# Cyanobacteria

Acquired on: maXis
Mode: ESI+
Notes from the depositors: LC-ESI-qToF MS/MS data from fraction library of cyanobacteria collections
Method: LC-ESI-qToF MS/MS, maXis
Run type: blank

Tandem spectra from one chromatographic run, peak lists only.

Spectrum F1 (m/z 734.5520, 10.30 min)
mz,intensity
78.0668,26
144.1060,21
158.9648,67
191.9432,32
200.9552,31
226.9541,53
236.1487,70
237.1521,28
294.1320,25
329.2542,27
352.7941,22
393.2897,23
397.2289,28
404.9269,23
419.1505,22
430.9185,31
446.3474,43
460.8302,22
474.3852,100
475.3821,57
478.3487,45
486.7326,27
496.3676,42
497.3631,21
498.8978,53
499.9182,22
556.8764,25
599.4543,22
600.5073,22
634.8704,24
641.8849,23
692.8307,28
731.4683,20
732.4338,27
732.5828,24
732.8257,25

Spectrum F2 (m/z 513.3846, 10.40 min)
mz,intensity
226.9531,100
238.9098,18
242.9199,31
243.9368,21
244.9242,33
254.2873,22
268.1397,24
271.0807,18
272.0876,18
294.9368,22
306.8951,28
312.8753,22
318.7836,24
318.8741,21
325.2780,21
329.9790,19
349.8941,22
374.8875,24
375.2035,18
376.2528,18
379.9058,18
413.2736,19
442.8667,19
444.2499,29
448.8549,19
453.7745,20
487.8024,18
489.8837,21
495.2769,21
509.5815,24
510.3323,23
510.5633,24
510.8452,39
511.3085,40
511.5673,22
511.8045,19

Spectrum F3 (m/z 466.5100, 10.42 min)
mz,intensity
195.1236,37
206.1991,35
218.9269,32
226.9551,39
237.9758,44
242.2872,36
262.9026,35
264.9330,37
264.9621,34
270.3180,36
289.9206,32
294.9336,34
296.1071,50
309.1692,34
327.8065,34
327.9434,33
329.2367,25
330.9018,35
332.8269,34
352.3033,39
353.0060,40
356.9280,35
386.2397,34
406.7376,42
419.8379,45
426.2932,33
433.0422,37
437.8888,36
447.4075,45
462.0769,44
463.1909,38
463.2896,66
463.3398,33
463.7762,37
464.2999,100

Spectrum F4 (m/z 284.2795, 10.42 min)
mz,intensity
97.9956,69
155.0885,76
215.8897,67
236.9361,65
261.9064,100
264.0688,64
266.2905,82
282.2727,65

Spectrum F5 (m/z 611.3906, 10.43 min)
mz,intensity
122.0912,39
158.9639,30
185.1356,41
200.9502,66
214.1562,38
226.9522,100
247.1282,39
252.8709,42
301.2318,37
306.9092,31
337.8636,38
404.0649,44
404.9174,48
423.2661,36
473.9035,42
475.3863,31
482.5381,30
499.8987,30
511.3188,36
530.9767,36
566.8896,42
576.3680,39
577.8884,40
578.3621,42
592.6063,32
600.9539,35
607.8898,33
608.7116,40
608.7558,33
608.9424,35
608.9866,32
609.2028,30
609.7481,42

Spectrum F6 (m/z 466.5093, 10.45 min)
mz,intensity
179.9176,53
188.1025,64
226.9517,100
242.2858,77
251.1217,56
264.9276,55
265.9666,49
270.3092,50
292.9524,50
301.1812,53
328.9318,59
331.1856,53
357.1588,51
361.7281,59
362.9214,72
373.7342,86
392.3551,47
397.8856,50
400.8047,59
414.8104,64
419.1996,46
428.2894,45
442.1739,47
449.8443,54
451.2552,56
455.4589,56
463.2896,97
463.7758,99
464.3745,45

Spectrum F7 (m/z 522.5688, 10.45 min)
mz,intensity
135.0520,70
155.1660,77
182.8968,39
184.8936,38
210.1164,65
226.9566,55
242.9267,55
250.1292,84
252.8909,70
270.3178,57
272.9694,50
320.8725,100
324.0460,62
325.0607,49
330.9393,58
346.2014,69
351.2372,73
377.2899,50
388.8545,61
445.3223,50
453.9099,77
470.5450,47
509.9402,74
520.3474,74
520.5855,45

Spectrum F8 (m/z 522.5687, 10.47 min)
mz,intensity
136.8853,32
144.9833,33
184.8872,55
185.8949,34
220.9317,37
224.1083,38
252.8826,29
253.8856,30
288.9196,29
320.8654,100
327.9339,28
330.8379,34
352.9101,44
371.1991,33
388.8484,24
388.8819,54
388.9918,32
389.1449,38
441.3121,36
453.1766,30
456.8317,37
476.5301,30
480.9630,32
488.3455,48
518.8325,33
519.3490,37
519.8344,28
520.5801,48

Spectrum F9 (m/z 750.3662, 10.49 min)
mz,intensity
158.9689,2
226.9544,3
226.9857,2
277.1800,1
320.1551,1
320.8712,2
345.1344,2
362.9265,1
363.9330,2
404.9415,1
430.9107,2
442.8545,1
482.5031,1
489.1766,1
569.9833,2
615.0622,1
634.9283,2
655.3060,2
677.8134,2
693.3502,4
694.3480,2
694.8938,1
695.3550,3
708.6646,1
708.9888,2
709.3792,100
710.3838,52
711.3799,56
712.3846,22
713.3855,4
714.3943,2
729.3912,2
746.5291,1
746.8429,4
747.8639,3
748.6296,2

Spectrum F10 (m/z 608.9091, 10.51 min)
mz,intensity
158.9639,44
184.8920,44
200.9514,94
201.9545,38
214.1562,47
225.0499,42
226.9497,40
280.8934,39
302.1790,55
309.2707,39
323.1747,34
336.9241,37
337.9440,42
389.2886,42
404.9204,100
406.7376,33
431.9495,43
439.1516,35
464.1756,36
471.0311,40
473.8255,39
497.2768,42
520.5223,34
570.5156,44
590.0558,45
600.9393,52
605.4018,37
605.4410,34
606.3893,41
606.6620,30
606.8920,43
607.3768,41

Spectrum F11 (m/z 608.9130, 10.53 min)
mz,intensity
135.0029,51
158.9642,69
182.8949,45
200.9474,44
243.1770,43
265.1695,51
265.9673,53
268.8638,52
276.1571,55
277.1800,52
282.3094,60
283.2665,59
301.2161,48
322.1651,73
322.2607,48
323.1532,48
381.0823,52
388.9509,52
401.9513,49
404.9071,53
430.9144,65
446.8883,44
470.7935,52
473.9072,45
480.5639,52
490.8183,52
521.5898,44
538.5334,44
541.9101,49
566.7095,47
572.9948,45
573.3283,100
576.8936,52
577.3430,45
601.3392,50
606.4495,64

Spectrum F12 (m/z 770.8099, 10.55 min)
mz,intensity
115.1130,7
147.9964,9
158.9657,20
162.0145,12
194.9985,9
216.9232,8
226.9513,100
259.0990,8
262.9026,9
279.1284,7
294.9323,10
322.3130,8
329.2385,7
336.9313,10
360.9510,8
362.8630,8
362.9243,29
401.2135,8
404.8253,8
416.9997,8
430.9120,25
430.9904,10
439.1556,10
462.8686,7
466.5281,9
473.0674,11
480.5640,8
498.9047,14
500.9181,9
556.7570,8
566.8853,25
567.8945,8
634.8956,13
701.3898,11
702.8561,16
750.6019,9
